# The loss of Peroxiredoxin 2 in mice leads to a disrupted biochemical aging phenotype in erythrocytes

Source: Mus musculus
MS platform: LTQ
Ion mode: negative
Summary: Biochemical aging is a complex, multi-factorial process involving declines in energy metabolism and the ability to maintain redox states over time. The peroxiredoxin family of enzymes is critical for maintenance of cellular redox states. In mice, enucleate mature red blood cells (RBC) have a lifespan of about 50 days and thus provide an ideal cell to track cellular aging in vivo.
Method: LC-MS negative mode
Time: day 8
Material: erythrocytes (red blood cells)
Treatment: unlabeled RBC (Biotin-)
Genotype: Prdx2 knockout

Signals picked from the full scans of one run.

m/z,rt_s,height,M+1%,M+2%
364.9,32,2.8e4,16,-
265.0,33,5.2e5,4,2
132.1,33,1.2e5,-,-
530.8,33,5.7e4,10,6
339.0,33,1.7e4,-,-
191.1,34,4.9e4,9,-
185.1,34,4.3e4,-,-
173.1,34,1.6e4,-,-
362.8,35,5.3e4,7,-
460.6,36,2.1e4,-,-
289.1,36,1.9e4,-,-
454.7,36,1.6e4,-,-
195.0,36,4.9e5,-,-
292.9,36,3.1e5,1,-
390.6,36,3.1e5,-,-
488.5,36,2.1e5,-,-
586.4,36,1.0e5,3,4
171.1,36,4.9e4,-,-
684.4,36,4.0e4,-,-
115.1,36,3.6e4,14,-
130.1,36,3.4e4,-,-
366.8,36,2.9e4,8,-
117.1,36,2.8e4,-,-
464.6,36,2.2e4,-,-
259.1,36,2.0e4,-,-
143.0,37,1.7e5,5,-
269.0,37,2.0e4,10,-
506.0,37,1.9e4,16,-
305.2,38,9.2e4,20,-
708.8,38,9.1e4,27,20
146.1,38,7.3e4,-,-
806.7,38,3.9e4,-,-
904.6,38,2.5e4,-,-
565.1,38,1.6e4,-,-
611.1,38,1.1e5,-,-
244.0,38,3.8e4,-,-
207.0,38,3.5e4,-,-
231.0,38,2.9e4,-,-
613.2,38,1.9e4,-,-
147.1,38,1.7e4,-,-
